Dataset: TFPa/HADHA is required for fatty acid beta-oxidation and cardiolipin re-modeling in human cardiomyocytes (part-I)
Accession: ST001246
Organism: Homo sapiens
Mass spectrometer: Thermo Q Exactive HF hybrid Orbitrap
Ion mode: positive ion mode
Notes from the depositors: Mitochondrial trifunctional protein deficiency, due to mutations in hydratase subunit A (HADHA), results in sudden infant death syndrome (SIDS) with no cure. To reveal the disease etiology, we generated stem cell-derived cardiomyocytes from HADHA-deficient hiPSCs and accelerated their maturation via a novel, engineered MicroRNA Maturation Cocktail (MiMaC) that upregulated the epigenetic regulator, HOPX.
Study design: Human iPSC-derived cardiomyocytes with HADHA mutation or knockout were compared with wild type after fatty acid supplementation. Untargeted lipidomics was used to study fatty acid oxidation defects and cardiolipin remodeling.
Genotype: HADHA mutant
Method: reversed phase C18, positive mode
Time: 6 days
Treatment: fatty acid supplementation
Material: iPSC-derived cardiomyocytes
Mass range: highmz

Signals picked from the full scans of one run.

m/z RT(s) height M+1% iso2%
1612.1242 269 6.3e4 101 -
1244.7977 269 4.9e4 - -
1513.1025 269 4.8e4 56 -
1265.7849 269 4.3e4 - -
1681.0227 269 4.0e4 - -
1669.0721 269 4.0e4 - -
1518.0491 269 3.9e4 104 -
1272.7753 269 3.9e4 - -
1635.1110 269 3.8e4 60 -
1598.0557 269 3.7e4 - -
1563.0236 269 3.5e4 73 -
1760.9853 269 3.5e4 - -
1231.7899 269 3.5e4 - -
1392.0310 269 3.3e4 - -
1627.1000 269 7.7e4 82 52
1571.0242 269 4.9e4 85 -
1580.1028 269 4.7e4 - -
1616.0522 269 4.7e4 96 -
1680.1502 269 4.4e4 111 -
1540.0210 269 4.0e4 85 -
1391.5294 269 4.0e4 53 -
1566.0598 269 4.0e4 - -
1280.2502 269 3.5e4 - -
1654.0218 269 3.5e4 96 -
1601.0787 269 1.2e5 87 -
1649.0828 269 6.4e4 106 75
1734.9671 269 3.3e4 102 -
1552.0655 270 6.7e4 - -
1683.0425 270 3.8e4 - -
1599.0629 270 7.7e4 94 -
1573.0422 270 7.6e4 95 -
1616.0378 270 3.6e4 - -
1549.0414 270 6.9e4 82 -
1529.0741 270 3.9e4 - -
1528.0643 270 4.0e4 - -
1527.0594 271 5.0e4 - -
1592.0405 271 3.4e4 - -
1612.1371 273 8.7e4 - -
1610.1227 273 5.9e4 91 -
1283.6748 273 4.2e4 72 -
1539.1277 273 3.5e4 - -
1715.1102 274 4.4e4 80 -
1225.7187 274 2.7e5 67 27
1588.1378 274 1.1e5 - -
1219.7031 274 4.9e4 75 31
1692.1003 274 3.3e4 84 -
1691.1198 274 4.6e4 - -
1251.7572 274 3.0e5 66 31
1625.0823 274 9.5e4 - -
1706.0774 274 7.3e4 - -
1729.0629 274 5.9e4 55 37
1601.0781 275 2.2e5 93 97
1707.0812 275 6.5e4 - -
1661.0540 275 4.3e4 - -
1659.0539 275 4.2e4 - -
1674.9893 275 3.9e4 99 -
1579.0960 275 3.6e5 82 62
1594.0548 275 3.1e5 101 62
1557.1157 275 2.5e5 87 42
1616.0366 275 2.5e5 99 62
1684.0960 275 1.1e5 93 -
1570.0625 275 1.0e5 - -
1229.7757 275 7.0e4 82 -
1589.0353 275 5.1e4 - -
1627.0704 275 5.0e4 - -
1978.2789 275 4.9e4 141 96
1591.0488 275 4.7e4 - -
1607.0267 275 4.6e4 - -
1593.0517 275 4.1e4 - -
1668.0812 275 3.9e4 102 -
1566.1377 275 3.6e4 - -
1609.5469 275 3.6e4 - -
1527.0602 275 2.2e5 105 61
1553.0809 275 2.1e5 87 50
1549.0479 275 1.5e5 - -
1516.0600 276 2.2e5 107 77
1522.5808 276 2.1e5 70 -
1873.8672 276 1.4e5 115 -
1504.5889 276 1.3e5 248 -
1855.8747 276 1.3e5 101 -
1511.5925 276 1.1e5 - -
1519.5760 276 9.3e4 152 -
1544.0615 276 8.8e4 62 -
1870.8620 276 7.3e4 - -
1535.5640 276 5.6e4 - -
1959.8045 276 5.6e4 116 -
1450.0764 276 5.6e4 - -
1565.5591 276 3.7e4 - -
1506.0824 276 3.6e5 - -
1464.1199 276 3.5e5 167 -
1826.3848 276 3.2e5 164 -
1550.0942 276 2.8e5 78 43
1473.0957 276 2.8e5 69 -
1815.3930 276 2.5e5 196 -
1853.3755 276 2.5e5 64 -
1853.8736 276 2.1e5 - -
1492.0953 276 2.0e5 - -
1421.1024 276 1.9e5 104 -
1840.3748 276 1.6e5 - -
1842.3833 276 1.6e5 - -
